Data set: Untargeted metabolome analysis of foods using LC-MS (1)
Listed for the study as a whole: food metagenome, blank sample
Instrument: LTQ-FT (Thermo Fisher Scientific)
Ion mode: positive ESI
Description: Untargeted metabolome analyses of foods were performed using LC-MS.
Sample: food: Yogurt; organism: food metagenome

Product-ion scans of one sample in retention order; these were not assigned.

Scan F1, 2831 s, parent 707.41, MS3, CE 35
[
* 282.057 -> 0.030;
* 402.243 -> 0.029;
* 427.485 -> 0.030;
* 445.076 -> 0.127;
* 463.198 -> 0.032;
* 542.319 -> 0.115;
* 544.380 -> 0.157;
* 547.267 -> 0.071;
* 565.310 -> 0.062;
* 608.208 -> 0.029;
* 661.478 -> 0.096;
* 662.338 -> 0.110;
* 679.424 -> 0.408;
* 689.463 -> 1.000
]

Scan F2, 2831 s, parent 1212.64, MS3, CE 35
[
* 628.398 -> 0.110;
* 771.650 -> 0.135;
* 910.110 -> 0.118;
* 1018.145 -> 0.123;
* 1072.476 -> 0.117;
* 1074.733 -> 0.130;
* 1106.377 -> 0.109;
* 1121.408 -> 0.293;
* 1138.562 -> 0.234;
* 1142.511 -> 0.427;
* 1171.138 -> 0.133;
* 1171.933 -> 0.137;
* 1174.397 -> 0.228;
* 1191.374 -> 1.000
]

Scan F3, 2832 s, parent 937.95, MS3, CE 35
[
* 410.001 -> 0.141;
* 616.037 -> 0.281;
* 771.493 -> 0.117;
* 802.895 -> 0.122;
* 836.747 -> 0.284;
* 867.991 -> 0.092;
* 874.509 -> 0.164;
* 886.897 -> 0.143;
* 905.744 -> 0.152;
* 909.336 -> 1.000;
* 919.198 -> 0.392;
* 921.953 -> 0.277;
* 924.634 -> 0.178;
* 928.095 -> 0.237
]

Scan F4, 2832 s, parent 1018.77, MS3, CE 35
[
* 365.413 -> 0.087;
* 841.190 -> 0.154;
* 905.222 -> 0.080;
* 905.870 -> 0.186;
* 911.884 -> 0.091;
* 926.309 -> 0.081;
* 933.471 -> 0.188;
* 939.419 -> 0.076;
* 948.630 -> 0.349;
* 963.900 -> 0.111;
* 969.673 -> 1.000;
* 994.753 -> 0.081;
* 1003.896 -> 0.146;
* 1006.993 -> 0.077
]

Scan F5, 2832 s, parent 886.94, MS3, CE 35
[
* 323.305 -> 0.159;
* 392.138 -> 0.313;
* 478.469 -> 0.175;
* 491.393 -> 0.450;
* 690.703 -> 0.287;
* 788.535 -> 0.780;
* 798.748 -> 0.160;
* 834.192 -> 0.147;
* 840.313 -> 0.269;
* 845.013 -> 0.637;
* 850.511 -> 0.399;
* 858.641 -> 0.197;
* 862.072 -> 1.000;
* 863.690 -> 0.361
]

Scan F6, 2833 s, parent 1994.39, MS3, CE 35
[
* 1798.907 -> 0.180;
* 1828.185 -> 0.649;
* 1895.658 -> 0.204;
* 1917.172 -> 0.201;
* 1935.707 -> 0.203;
* 1941.219 -> 0.286;
* 1946.138 -> 0.348;
* 1954.915 -> 0.340;
* 1960.858 -> 0.729;
* 1975.705 -> 0.184;
* 1976.470 -> 1.000;
* 1978.558 -> 0.792;
* 1983.151 -> 0.336;
* 1992.162 -> 0.300
]

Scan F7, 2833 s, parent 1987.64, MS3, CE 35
[
* 1876.915 -> 0.228;
* 1895.286 -> 0.407;
* 1901.225 -> 0.460;
* 1920.235 -> 0.427;
* 1930.368 -> 0.243;
* 1931.318 -> 0.323;
* 1943.080 -> 0.649;
* 1944.434 -> 0.794;
* 1961.807 -> 1.000;
* 1962.821 -> 0.303;
* 1972.490 -> 0.240;
* 1973.541 -> 0.379;
* 1974.897 -> 0.496;
* 1980.213 -> 0.482
]

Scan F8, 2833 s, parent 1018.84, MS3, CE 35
[
* 894.092 -> 0.129;
* 906.212 -> 0.117;
* 911.404 -> 0.130;
* 926.161 -> 0.259;
* 942.972 -> 0.182;
* 948.709 -> 0.536;
* 949.423 -> 0.173;
* 960.556 -> 0.193;
* 963.857 -> 0.157;
* 969.869 -> 1.000;
* 975.435 -> 0.149;
* 981.147 -> 0.248;
* 1003.572 -> 0.124;
* 1006.868 -> 0.214
]

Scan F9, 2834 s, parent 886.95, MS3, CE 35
[
* 332.271 -> 0.331;
* 392.368 -> 0.233;
* 491.303 -> 0.578;
* 772.598 -> 0.201;
* 788.720 -> 0.542;
* 794.737 -> 0.830;
* 813.243 -> 0.170;
* 817.732 -> 0.391;
* 835.028 -> 0.262;
* 841.420 -> 0.259;
* 844.925 -> 0.572;
* 850.321 -> 0.511;
* 862.218 -> 1.000;
* 871.357 -> 0.289
]

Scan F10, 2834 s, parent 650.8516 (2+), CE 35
[
* 230.171 -> 0.103;
* 300.071 -> 0.065;
* 418.252 -> 0.030;
* 435.158 -> 0.073;
* 463.185 -> 0.351;
* 560.438 -> 0.048;
* 594.391 -> 0.804;
* 689.442 -> 0.040;
* 707.382 -> 1.000;
* 741.520 -> 0.056;
* 804.479 -> 0.029;
* 838.499 -> 0.940;
* 1001.637 -> 0.153;
* 1071.511 -> 0.744
]

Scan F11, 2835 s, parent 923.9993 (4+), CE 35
[
* 640.484 -> 0.145;
* 787.464 -> 0.042;
* 794.776 -> 0.170;
* 862.235 -> 0.083;
* 866.860 -> 0.044;
* 886.996 -> 0.638;
* 891.454 -> 0.256;
* 893.083 -> 0.036;
* 969.871 -> 0.230;
* 1018.843 -> 1.000;
* 1965.607 -> 0.046;
* 1972.526 -> 0.133;
* 1977.976 -> 0.095;
* 1983.301 -> 0.080
]

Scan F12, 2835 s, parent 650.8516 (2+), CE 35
[
* 230.138 -> 0.076;
* 300.121 -> 0.094;
* 435.213 -> 0.076;
* 463.166 -> 0.344;
* 594.398 -> 0.785;
* 595.403 -> 0.087;
* 707.361 -> 1.000;
* 708.458 -> 0.113;
* 741.495 -> 0.055;
* 838.434 -> 0.958;
* 839.570 -> 0.172;
* 1001.558 -> 0.123;
* 1071.549 -> 0.648;
* 1072.677 -> 0.132
]

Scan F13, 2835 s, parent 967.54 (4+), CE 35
[
* 905.693 -> 0.679;
* 909.875 -> 0.211;
* 924.718 -> 0.525;
* 937.946 -> 1.000;
* 989.988 -> 0.308;
* 1042.130 -> 0.854;
* 1142.583 -> 0.998;
* 1151.771 -> 0.175;
* 1203.379 -> 0.296;
* 1212.759 -> 0.937;
* 1866.884 -> 0.189;
* 1976.634 -> 0.462;
* 1992.463 -> 0.198;
* 1999.690 -> 0.561
]

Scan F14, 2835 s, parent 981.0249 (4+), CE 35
[
* 1835.976 -> 0.099;
* 1930.558 -> 0.065;
* 1936.135 -> 0.076;
* 1955.608 -> 0.149;
* 1956.757 -> 0.239;
* 1960.846 -> 0.326;
* 1961.875 -> 0.125;
* 1964.782 -> 0.064;
* 1970.611 -> 0.079;
* 1973.104 -> 0.135;
* 1978.557 -> 0.086;
* 1979.351 -> 0.140;
* 1993.346 -> 0.135;
* 1999.785 -> 1.000
]

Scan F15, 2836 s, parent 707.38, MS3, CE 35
[
* 445.217 -> 0.193;
* 507.255 -> 0.039;
* 526.182 -> 0.029;
* 542.272 -> 0.080;
* 544.407 -> 0.192;
* 547.031 -> 0.033;
* 565.198 -> 0.054;
* 608.521 -> 0.060;
* 644.316 -> 0.060;
* 661.346 -> 0.108;
* 662.339 -> 0.117;
* 672.208 -> 0.032;
* 679.370 -> 0.242;
* 689.456 -> 1.000
]

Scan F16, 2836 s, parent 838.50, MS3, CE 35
[
* 337.333 -> 0.045;
* 365.299 -> 0.132;
* 423.376 -> 0.021;
* 576.743 -> 0.022;
* 577.377 -> 0.106;
* 581.333 -> 0.023;
* 594.439 -> 1.000;
* 608.767 -> 0.023;
* 609.455 -> 0.240;
* 821.334 -> 0.260
]

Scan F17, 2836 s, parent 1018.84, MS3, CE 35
[
* 847.500 -> 0.099;
* 850.601 -> 0.212;
* 905.294 -> 0.104;
* 911.540 -> 0.128;
* 920.092 -> 0.120;
* 943.110 -> 0.450;
* 948.911 -> 0.133;
* 960.168 -> 0.151;
* 963.540 -> 0.121;
* 969.742 -> 1.000;
* 981.086 -> 0.118;
* 981.745 -> 0.106;
* 1003.518 -> 0.278;
* 1004.630 -> 0.119
]

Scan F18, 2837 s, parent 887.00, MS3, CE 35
[
* 392.274 -> 0.426;
* 491.417 -> 0.485;
* 759.563 -> 0.153;
* 788.572 -> 0.364;
* 794.665 -> 0.413;
* 811.232 -> 0.141;
* 844.803 -> 0.398;
* 845.723 -> 0.077;
* 847.414 -> 0.066;
* 849.260 -> 0.061;
* 862.242 -> 1.000;
* 863.224 -> 0.222;
* 865.276 -> 0.095;
* 872.629 -> 0.061
]

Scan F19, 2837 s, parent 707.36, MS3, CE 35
[
* 282.208 -> 0.045;
* 408.142 -> 0.033;
* 445.136 -> 0.134;
* 463.275 -> 0.040;
* 526.451 -> 0.039;
* 542.121 -> 0.068;
* 544.400 -> 0.137;
* 565.159 -> 0.038;
* 608.260 -> 0.041;
* 644.355 -> 0.051;
* 661.429 -> 0.099;
* 662.327 -> 0.060;
* 679.425 -> 0.325;
* 689.406 -> 1.000
]

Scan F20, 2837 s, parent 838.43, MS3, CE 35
[
* 337.249 -> 0.045;
* 365.297 -> 0.137;
* 576.759 -> 0.031;
* 577.510 -> 0.098;
* 581.478 -> 0.050;
* 594.445 -> 1.000;
* 609.478 -> 0.266;
* 741.544 -> 0.022;
* 820.909 -> 0.093;
* 821.599 -> 0.148
]

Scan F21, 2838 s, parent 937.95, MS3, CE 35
[
* 613.405 -> 1.000
]

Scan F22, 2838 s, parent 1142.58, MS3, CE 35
[
* 776.758 -> 0.234;
* 1021.831 -> 1.000
]

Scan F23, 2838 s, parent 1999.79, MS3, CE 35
[
* 1855.108 -> 0.328;
* 1877.025 -> 0.239;
* 1887.871 -> 0.346;
* 1920.558 -> 0.249;
* 1926.257 -> 1.000;
* 1961.480 -> 0.696;
* 1967.591 -> 0.718;
* 1978.212 -> 0.215;
* 1982.576 -> 0.250;
* 1986.373 -> 0.787;
* 1987.064 -> 0.866;
* 1991.025 -> 0.237;
* 1992.996 -> 0.271;
* 1994.051 -> 0.207
]

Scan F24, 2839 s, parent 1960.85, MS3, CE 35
[
* 1824.123 -> 0.118;
* 1852.841 -> 0.187;
* 1862.367 -> 0.149;
* 1870.079 -> 0.069;
* 1879.693 -> 0.089;
* 1886.629 -> 0.072;
* 1935.625 -> 0.273;
* 1942.232 -> 1.000;
* 1945.283 -> 0.098;
* 1949.546 -> 0.142;
* 1953.774 -> 0.280;
* 1955.054 -> 0.257;
* 1956.786 -> 0.613;
* 1958.702 -> 0.248
]

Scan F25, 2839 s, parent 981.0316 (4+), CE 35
[
* 870.620 -> 0.059;
* 919.090 -> 0.051;
* 944.098 -> 0.108;
* 948.354 -> 0.130;
* 1045.683 -> 0.130;
* 1094.729 -> 0.203;
* 1853.107 -> 0.056;
* 1939.607 -> 0.074;
* 1948.064 -> 0.050;
* 1960.861 -> 0.052;
* 1971.609 -> 1.000;
* 1978.802 -> 0.126;
* 1981.785 -> 0.139;
* 1999.339 -> 0.249
]

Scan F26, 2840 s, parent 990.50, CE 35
[
* 579.501 -> 0.433;
* 630.357 -> 0.542;
* 643.633 -> 0.765;
* 658.353 -> 0.450;
* 770.541 -> 0.646;
* 771.395 -> 0.443;
* 829.424 -> 0.886;
* 840.519 -> 0.706;
* 842.795 -> 0.489;
* 843.622 -> 1.000;
* 870.726 -> 0.391;
* 926.794 -> 0.408;
* 955.405 -> 0.385;
* 975.568 -> 0.525
]

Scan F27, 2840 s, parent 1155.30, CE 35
[
* 624.588 -> 0.076;
* 697.279 -> 0.161;
* 698.562 -> 0.074;
* 755.865 -> 0.309;
* 813.854 -> 0.354;
* 823.665 -> 0.117;
* 873.548 -> 0.090;
* 923.736 -> 0.267;
* 1041.613 -> 0.124;
* 1073.650 -> 0.419;
* 1105.467 -> 0.697;
* 1106.684 -> 0.807;
* 1137.171 -> 1.000;
* 1140.229 -> 0.375
]

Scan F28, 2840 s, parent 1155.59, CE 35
[
* 616.497 -> 0.127;
* 674.581 -> 0.071;
* 725.586 -> 0.064;
* 779.418 -> 0.070;
* 846.739 -> 0.078;
* 878.873 -> 0.224;
* 929.286 -> 0.076;
* 1000.757 -> 0.086;
* 1074.822 -> 0.591;
* 1079.119 -> 0.098;
* 1083.899 -> 0.312;
* 1096.835 -> 1.000;
* 1137.368 -> 0.233;
* 1141.148 -> 0.133
]

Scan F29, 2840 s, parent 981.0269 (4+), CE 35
[
* 640.483 -> 0.106;
* 787.460 -> 0.050;
* 870.870 -> 0.211;
* 918.643 -> 0.033;
* 919.516 -> 0.048;
* 923.698 -> 0.066;
* 944.073 -> 0.460;
* 948.472 -> 0.156;
* 1002.130 -> 0.045;
* 1045.520 -> 0.037;
* 1046.162 -> 0.195;
* 1094.941 -> 1.000;
* 1312.627 -> 0.045;
* 1999.949 -> 0.119
]

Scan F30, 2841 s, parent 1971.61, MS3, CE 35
[
* 1884.803 -> 0.134;
* 1887.719 -> 0.362;
* 1901.022 -> 0.138;
* 1923.592 -> 0.537;
* 1929.632 -> 0.318;
* 1939.481 -> 0.117;
* 1945.388 -> 0.248;
* 1947.872 -> 0.467;
* 1953.003 -> 1.000;
* 1954.391 -> 0.224;
* 1960.068 -> 0.221;
* 1965.810 -> 0.384;
* 1966.891 -> 0.195;
* 1970.050 -> 0.399
]

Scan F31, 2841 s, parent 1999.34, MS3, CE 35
[
* 1890.809 -> 0.794;
* 1900.160 -> 0.485;
* 1954.174 -> 1.000;
* 1956.670 -> 0.343;
* 1961.014 -> 0.292;
* 1962.813 -> 0.355;
* 1976.408 -> 0.263;
* 1979.193 -> 0.468;
* 1980.859 -> 0.167;
* 1984.205 -> 0.410;
* 1985.495 -> 0.199;
* 1989.460 -> 0.324;
* 1991.528 -> 0.166;
* 1993.762 -> 0.236
]

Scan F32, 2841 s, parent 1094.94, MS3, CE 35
[
* 847.828 -> 0.142;
* 975.835 -> 0.070;
* 987.485 -> 0.076;
* 1002.610 -> 0.100;
* 1019.056 -> 0.297;
* 1024.916 -> 0.152;
* 1036.912 -> 0.085;
* 1039.697 -> 0.103;
* 1045.734 -> 1.000;
* 1057.250 -> 0.192;
* 1074.782 -> 0.143;
* 1077.388 -> 0.087;
* 1080.101 -> 0.131;
* 1082.976 -> 0.072
]

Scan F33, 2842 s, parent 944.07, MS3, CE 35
[
* 323.372 -> 0.240;
* 491.583 -> 0.834;
* 539.550 -> 0.089;
* 793.141 -> 0.483;
* 824.726 -> 0.118;
* 870.062 -> 0.332;
* 870.735 -> 0.386;
* 901.868 -> 1.000;
* 903.209 -> 0.276;
* 907.297 -> 0.628;
* 914.873 -> 0.497;
* 919.295 -> 0.297;
* 921.239 -> 0.174;
* 923.990 -> 0.161
]

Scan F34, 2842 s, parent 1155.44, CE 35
[
* 583.427 -> 0.241;
* 823.619 -> 0.437;
* 841.625 -> 0.289;
* 861.720 -> 0.710;
* 933.901 -> 0.445;
* 1001.390 -> 0.249;
* 1068.809 -> 0.353;
* 1080.874 -> 0.486;
* 1083.428 -> 0.867;
* 1099.928 -> 0.970;
* 1118.713 -> 1.000;
* 1133.238 -> 0.534;
* 1136.948 -> 0.351;
* 1138.898 -> 0.277
]

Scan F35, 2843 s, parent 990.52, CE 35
[
* 401.431 -> 0.289;
* 444.512 -> 0.252;
* 623.419 -> 0.240;
* 658.482 -> 0.481;
* 731.763 -> 0.246;
* 742.902 -> 0.719;
* 744.886 -> 0.322;
* 771.557 -> 0.623;
* 772.750 -> 0.221;
* 841.808 -> 0.679;
* 940.029 -> 1.000;
* 953.592 -> 0.383;
* 971.305 -> 0.846;
* 972.714 -> 0.294
]

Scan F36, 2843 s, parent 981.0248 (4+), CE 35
[
* 943.950 -> 0.220;
* 1094.673 -> 0.275;
* 1880.466 -> 0.091;
* 1943.662 -> 0.589;
* 1950.910 -> 0.241;
* 1957.647 -> 0.141;
* 1958.374 -> 0.082;
* 1960.609 -> 0.144;
* 1968.059 -> 1.000;
* 1975.011 -> 0.226;
* 1978.992 -> 0.076;
* 1983.266 -> 0.089;
* 1986.437 -> 0.171;
* 1998.921 -> 0.221
]

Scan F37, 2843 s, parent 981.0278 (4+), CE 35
[
* 640.531 -> 0.090;
* 870.843 -> 0.211;
* 919.392 -> 0.047;
* 944.031 -> 0.523;
* 948.453 -> 0.119;
* 1002.208 -> 0.050;
* 1045.871 -> 0.262;
* 1094.969 -> 1.000;
* 1893.137 -> 0.046;
* 1932.557 -> 0.050;
* 1972.476 -> 0.083;
* 1978.439 -> 0.066;
* 1979.505 -> 0.057;
* 1987.697 -> 0.042
]

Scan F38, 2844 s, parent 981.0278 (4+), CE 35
[
* 640.601 -> 0.124;
* 870.770 -> 0.291;
* 943.803 -> 0.600;
* 944.690 -> 0.122;
* 948.201 -> 0.272;
* 1045.713 -> 0.233;
* 1094.760 -> 1.000;
* 1312.717 -> 0.121;
* 1921.881 -> 0.085;
* 1950.058 -> 0.204;
* 1963.811 -> 0.115;
* 1970.745 -> 0.117;
* 1981.025 -> 0.676;
* 1991.725 -> 0.083
]

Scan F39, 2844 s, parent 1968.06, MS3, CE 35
[
* 1833.948 -> 0.089;
* 1840.753 -> 0.100;
* 1848.471 -> 0.096;
* 1911.940 -> 0.285;
* 1918.182 -> 0.084;
* 1921.742 -> 1.000;
* 1927.914 -> 0.057;
* 1930.407 -> 0.083;
* 1935.195 -> 0.091;
* 1936.872 -> 0.133;
* 1939.588 -> 0.074;
* 1948.547 -> 0.054;
* 1961.462 -> 0.052;
* 1963.871 -> 0.162
]

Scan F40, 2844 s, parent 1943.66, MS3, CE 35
[
* 1817.284 -> 0.480;
* 1832.528 -> 0.294;
* 1843.758 -> 0.095;
* 1844.984 -> 0.182;
* 1852.392 -> 0.127;
* 1855.679 -> 0.247;
* 1879.987 -> 0.421;
* 1881.919 -> 0.160;
* 1894.635 -> 0.642;
* 1905.003 -> 0.168;
* 1920.964 -> 1.000;
* 1927.728 -> 0.302;
* 1936.127 -> 0.151;
* 1938.835 -> 0.101
]

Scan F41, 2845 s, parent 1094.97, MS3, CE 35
[
* 526.047 -> 0.132;
* 847.985 -> 0.285;
* 868.898 -> 0.109;
* 957.015 -> 0.158;
* 982.458 -> 0.200;
* 987.662 -> 0.240;
* 1002.123 -> 0.311;
* 1004.327 -> 0.136;
* 1012.519 -> 0.203;
* 1019.393 -> 0.109;
* 1039.898 -> 0.146;
* 1045.811 -> 1.000;
* 1049.020 -> 0.122;
* 1057.596 -> 0.287
]

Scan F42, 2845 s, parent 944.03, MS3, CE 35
[
* 272.865 -> 0.472;
* 539.470 -> 0.563;
* 682.844 -> 0.668;
* 919.367 -> 1.000
]

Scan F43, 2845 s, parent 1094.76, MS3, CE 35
[
* 866.304 -> 1.000
]

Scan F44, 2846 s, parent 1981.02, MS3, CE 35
[
* 1761.927 -> 0.121;
* 1902.599 -> 0.121;
* 1931.942 -> 0.125;
* 1947.360 -> 0.150;
* 1951.877 -> 0.159;
* 1956.643 -> 0.203;
* 1958.086 -> 1.000;
* 1961.325 -> 0.215;
* 1963.645 -> 0.138;
* 1966.542 -> 0.249;
* 1967.378 -> 0.253;
* 1972.092 -> 0.125;
* 1973.276 -> 0.163;
* 1976.785 -> 0.105
]

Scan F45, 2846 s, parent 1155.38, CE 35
[
* 633.848 -> 0.260;
* 650.228 -> 0.309;
* 744.651 -> 0.346;
* 873.002 -> 0.430;
* 920.234 -> 0.267;
* 1009.880 -> 0.424;
* 1056.822 -> 0.652;
* 1080.120 -> 0.435;
* 1096.891 -> 0.427;
* 1100.639 -> 0.287;
* 1127.849 -> 0.237;
* 1130.224 -> 1.000;
* 1137.160 -> 0.448;
* 1138.042 -> 0.844
]

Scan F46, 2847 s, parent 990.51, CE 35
[
* 385.265 -> 0.189;
* 395.050 -> 0.181;
* 630.393 -> 0.195;
* 771.625 -> 0.219;
* 772.742 -> 0.171;
* 786.228 -> 0.206;
* 811.461 -> 0.560;
* 843.565 -> 0.254;
* 916.156 -> 0.191;
* 960.655 -> 0.207;
* 968.828 -> 0.367;
* 971.552 -> 1.000;
* 972.816 -> 0.449;
* 974.234 -> 0.192
]

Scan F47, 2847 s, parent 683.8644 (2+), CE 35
[
* 527.934 -> 0.080;
* 536.833 -> 0.266;
* 555.384 -> 0.071;
* 567.777 -> 0.027;
* 579.335 -> 0.050;
* 584.595 -> 0.062;
* 593.366 -> 1.000;
* 613.369 -> 0.031;
* 624.723 -> 0.039;
* 741.439 -> 0.037;
* 812.572 -> 0.042;
* 959.630 -> 0.096;
* 1054.796 -> 0.039;
* 1072.727 -> 0.246
]

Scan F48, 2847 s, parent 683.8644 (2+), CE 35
[
* 528.098 -> 0.075;
* 536.857 -> 0.190;
* 537.494 -> 0.085;
* 555.458 -> 0.081;
* 579.445 -> 0.050;
* 584.652 -> 0.075;
* 593.553 -> 1.000;
* 674.921 -> 0.023;
* 741.512 -> 0.029;
* 812.472 -> 0.039;
* 959.430 -> 0.083;
* 960.561 -> 0.029;
* 1072.655 -> 0.168;
* 1073.673 -> 0.079
]

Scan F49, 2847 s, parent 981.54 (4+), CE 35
[
* 1082.260 -> 0.057;
* 1095.252 -> 0.051;
* 1895.064 -> 0.045;
* 1901.454 -> 0.105;
* 1928.537 -> 0.092;
* 1934.025 -> 0.172;
* 1968.258 -> 0.073;
* 1975.672 -> 0.305;
* 1978.780 -> 0.069;
* 1985.516 -> 0.112;
* 1992.492 -> 0.184;
* 1995.656 -> 0.049;
* 1996.613 -> 0.425;
* 1997.538 -> 1.000
]

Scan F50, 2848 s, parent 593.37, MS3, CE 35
[
* 339.034 -> 0.123;
* 454.817 -> 0.098;
* 470.365 -> 0.306;
* 472.942 -> 0.108;
* 504.896 -> 0.326;
* 515.468 -> 0.148;
* 519.039 -> 0.179;
* 527.910 -> 0.907;
* 529.214 -> 0.131;
* 536.956 -> 0.853;
* 555.555 -> 0.696;
* 561.829 -> 0.111;
* 579.467 -> 1.000;
* 584.467 -> 0.596
]

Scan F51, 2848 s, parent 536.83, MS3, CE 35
[
* 406.947 -> 0.114;
* 414.114 -> 0.086;
* 415.118 -> 0.135;
* 462.454 -> 0.094;
* 470.729 -> 0.156;
* 471.368 -> 0.590;
* 480.377 -> 0.242;
* 488.434 -> 0.198;
* 499.026 -> 0.765;
* 501.330 -> 0.139;
* 505.466 -> 0.121;
* 514.298 -> 0.229;
* 522.835 -> 1.000;
* 527.844 -> 0.404
]

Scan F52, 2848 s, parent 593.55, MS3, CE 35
[
* 470.490 -> 0.283;
* 473.037 -> 0.114;
* 504.914 -> 0.226;
* 515.503 -> 0.107;
* 519.016 -> 0.242;
* 528.053 -> 1.000;
* 529.539 -> 0.171;
* 536.959 -> 0.523;
* 537.686 -> 0.161;
* 555.577 -> 0.718;
* 576.000 -> 0.125;
* 579.519 -> 0.689;
* 584.356 -> 0.302;
* 585.058 -> 0.155
]

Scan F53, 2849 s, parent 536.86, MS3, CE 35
[
* 413.781 -> 0.200;
* 414.436 -> 0.123;
* 448.731 -> 0.346;
* 462.393 -> 0.313;
* 471.430 -> 0.723;
* 472.083 -> 0.165;
* 472.941 -> 0.162;
* 480.471 -> 0.494;
* 481.686 -> 0.127;
* 499.064 -> 1.000;
* 514.362 -> 0.115;
* 519.394 -> 0.392;
* 523.038 -> 0.829;
* 527.772 -> 0.596
]

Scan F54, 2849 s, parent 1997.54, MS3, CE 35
[
* 1846.400 -> 0.086;
* 1858.234 -> 0.229;
* 1868.341 -> 0.074;
* 1882.891 -> 0.471;
* 1918.021 -> 0.089;
* 1939.509 -> 0.084;
* 1945.106 -> 0.200;
* 1954.145 -> 0.131;
* 1964.211 -> 1.000;
* 1979.925 -> 0.127;
* 1982.740 -> 0.365;
* 1987.437 -> 0.115;
* 1989.918 -> 0.179;
* 1992.835 -> 0.258
]

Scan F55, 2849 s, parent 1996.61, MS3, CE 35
[
* 1862.605 -> 0.171;
* 1880.992 -> 0.144;
* 1935.641 -> 0.172;
* 1943.213 -> 0.160;
* 1963.820 -> 0.210;
* 1968.941 -> 0.167;
* 1970.668 -> 0.543;
* 1977.394 -> 0.281;
* 1979.884 -> 0.215;
* 1982.988 -> 0.630;
* 1987.612 -> 0.474;
* 1991.230 -> 0.360;
* 1993.599 -> 1.000;
* 1994.997 -> 0.170
]

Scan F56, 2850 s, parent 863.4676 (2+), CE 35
[
* 244.108 -> 0.047;
* 463.241 -> 0.064;
* 655.514 -> 0.239;
* 707.423 -> 0.151;
* 714.078 -> 0.047;
* 836.714 -> 0.048;
* 849.304 -> 0.037;
* 1019.559 -> 0.185;
* 1071.626 -> 0.302;
* 1072.612 -> 0.034;
* 1263.663 -> 0.343;
* 1426.746 -> 0.167;
* 1482.729 -> 1.000;
* 1483.657 -> 0.102
]

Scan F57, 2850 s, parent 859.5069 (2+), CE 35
[
* 730.951 -> 0.678;
* 735.785 -> 0.224;
* 744.515 -> 0.408;
* 792.250 -> 0.334;
* 801.013 -> 1.000;
* 850.648 -> 0.940;
* 898.693 -> 0.182;
* 1094.753 -> 0.330;
* 1151.814 -> 0.580;
* 1260.725 -> 0.455;
* 1264.824 -> 0.162;
* 1277.728 -> 0.302;
* 1460.975 -> 0.235;
* 1470.859 -> 0.280
]

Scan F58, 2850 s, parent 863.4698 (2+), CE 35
[
* 504.465 -> 0.098;
* 593.673 -> 0.416;
* 707.358 -> 0.296;
* 756.609 -> 0.309;
* 794.322 -> 0.137;
* 846.457 -> 0.127;
* 1005.537 -> 0.439;
* 1019.497 -> 0.167;
* 1071.699 -> 0.154;
* 1264.006 -> 0.147;
* 1291.180 -> 0.420;
* 1426.756 -> 0.238;
* 1466.051 -> 0.096;
* 1482.815 -> 1.000
]

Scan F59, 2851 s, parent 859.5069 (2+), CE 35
[
* 731.227 -> 0.808;
* 735.727 -> 0.193;
* 744.748 -> 0.322;
* 792.519 -> 0.369;
* 801.238 -> 0.909;
* 850.827 -> 1.000;
* 898.731 -> 0.123;
* 1094.762 -> 0.171;
* 1151.786 -> 0.420;
* 1152.885 -> 0.206;
* 1260.815 -> 0.255;
* 1261.787 -> 0.136;
* 1277.737 -> 0.202;
* 1470.752 -> 0.149
]

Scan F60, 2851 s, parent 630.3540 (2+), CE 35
[
* 229.156 -> 0.135;
* 523.282 -> 0.022;
* 552.372 -> 0.021;
* 564.904 -> 0.146;
* 607.571 -> 0.021;
* 689.455 -> 0.025;
* 708.431 -> 0.032;
* 821.493 -> 0.076;
* 916.467 -> 0.029;
* 1014.426 -> 0.021;
* 1031.581 -> 1.000;
* 1032.627 -> 0.067;
* 1045.523 -> 0.021
]
